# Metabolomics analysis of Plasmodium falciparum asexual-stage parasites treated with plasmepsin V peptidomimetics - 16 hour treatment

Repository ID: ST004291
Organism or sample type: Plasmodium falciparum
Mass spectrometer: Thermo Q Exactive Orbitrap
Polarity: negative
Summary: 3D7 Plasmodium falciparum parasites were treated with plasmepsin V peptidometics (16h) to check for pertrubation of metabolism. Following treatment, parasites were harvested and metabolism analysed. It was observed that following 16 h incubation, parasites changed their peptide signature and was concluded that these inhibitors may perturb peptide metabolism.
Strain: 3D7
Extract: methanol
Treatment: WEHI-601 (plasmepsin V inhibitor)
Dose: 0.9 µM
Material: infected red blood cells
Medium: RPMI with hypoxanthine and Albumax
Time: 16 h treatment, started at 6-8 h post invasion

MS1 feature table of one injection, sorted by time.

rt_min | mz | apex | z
20.06 | 158.944 | 1.1e5 | -
20.13 | 90.971 | 1.6e5 | -
20.18 | 90.971 | 1.6e5 | -
20.18 | 140.978 | 6.1e4 | -
20.18 | 188.940 | 5.5e4 | -
20.25 | 94.981 | 2.5e5 | -
20.25 | 192.920 | 1.4e5 | -
20.28 | 360.972 | 7.1e4 | -
20.37 | 152.927 | 2.0e5 | -
20.43 | 90.971 | 2.1e5 | -
20.47 | 164.036 | 2.3e5 | -
20.48 | 122.968 | 8.3e4 | -
20.50 | 94.981 | 2.6e5 | -
20.54 | 489.305 | 1.3e5 | -
20.58 | 96.970 | 3.5e5 | -
20.58 | 100.986 | 2.0e5 | -
20.58 | 417.236 | 1.2e5 | 1
20.60 | 96.960 | 2.3e5 | -
20.64 | 515.330 | 1.6e5 | -
20.64 | 488.309 | 1.2e5 | -
20.67 | 320.063 | 1.7e5 | 1
20.70 | 88.988 | 7.8e4 | -
20.70 | 136.949 | 5.6e4 | -
20.74 | 90.971 | 2.3e5 | -
20.77 | 96.970 | 3.3e5 | -
20.82 | 88.988 | 8.0e4 | -
20.85 | 246.942 | 6.6e4 | -
21.04 | 222.915 | 1.5e5 | -
21.14 | 258.893 | 5.8e4 | -
21.19 | 90.971 | 2.3e5 | -
21.31 | 249.146 | 1.6e5 | 1
21.38 | 90.971 | 2.3e5 | -
21.43 | 192.910 | 7.8e4 | -
21.47 | 196.976 | 5.5e4 | -
21.60 | 90.971 | 2.5e5 | -
21.65 | 286.934 | 6.3e4 | -
21.74 | 190.919 | 1.1e5 | -
21.76 | 256.891 | 1.2e5 | -
21.81 | 90.971 | 2.5e5 | -
21.81 | 140.966 | 6.8e4 | -
21.89 | 340.841 | 6.3e4 | -
21.93 | 398.825 | 1.1e5 | -
21.98 | 189.073 | 1.2e5 | -
22.00 | 271.022 | 1.2e5 | 1
22.00 | 171.075 | 8.7e4 | -
22.00 | 317.874 | 7.5e4 | 1
22.00 | 319.130 | 6.2e4 | -
22.01 | 205.051 | 3.2e5 | 1
22.03 | 251.042 | 8.8e4 | -
22.07 | 260.874 | 2.6e5 | -
22.08 | 408.928 | 1.0e5 | -
22.08 | 158.925 | 9.9e4 | -
22.10 | 267.007 | 6.4e4 | -
22.19 | 90.971 | 2.3e5 | -
22.31 | 96.970 | 2.3e5 | -
22.34 | 90.971 | 2.2e5 | -
22.55 | 94.981 | 2.1e5 | -
22.60 | 90.971 | 2.1e5 | -
22.62 | 285.038 | 1.0e5 | 1
22.62 | 281.023 | 6.9e4 | -
22.62 | 229.081 | 5.7e4 | -
22.63 | 219.067 | 3.0e5 | 1
22.63 | 265.057 | 1.2e5 | -
22.63 | 203.089 | 1.1e5 | 1
22.63 | 185.091 | 9.7e4 | 1
22.65 | 487.306 | 1.9e5 | 1
22.65 | 223.088 | 6.8e4 | 1
22.65 | 94.993 | 6.0e4 | -
22.68 | 96.970 | 2.5e5 | -
22.74 | 90.971 | 2.1e5 | -
22.84 | 90.971 | 2.3e5 | -
22.89 | 94.993 | 7.7e4 | -
23.06 | 192.920 | 1.2e5 | -
23.11 | 90.971 | 2.5e5 | -
23.11 | 250.948 | 6.2e4 | -
23.15 | 94.981 | 1.5e5 | -
23.23 | 256.891 | 9.2e4 | -
23.37 | 226.895 | 5.5e4 | -
23.51 | 120.972 | 5.8e4 | -
23.53 | 172.970 | 8.9e4 | -
23.63 | 90.971 | 2.5e5 | -
23.70 | 94.993 | 9.7e4 | -
23.94 | 90.971 | 2.3e5 | -
23.96 | 94.981 | 1.5e5 | -
23.96 | 293.065 | 7.4e4 | -
23.97 | 195.086 | 3.2e5 | 1
23.97 | 295.033 | 1.1e5 | -
23.97 | 251.094 | 6.9e4 | -
23.97 | 309.030 | 6.4e4 | -
23.99 | 271.082 | 1.7e5 | -
23.99 | 213.085 | 1.1e5 | 1
24.01 | 174.108 | 3.3e5 | 1
24.01 | 94.981 | 1.6e5 | -
24.01 | 385.163 | 1.3e5 | -
24.01 | 514.326 | 1.2e5 | -
24.02 | 407.145 | 6.7e4 | -
24.02 | 445.193 | 6.4e4 | 1
24.04 | 369.200 | 1.4e5 | 1
24.04 | 521.328 | 7.3e4 | 1
24.08 | 347.216 | 2.9e5 | -
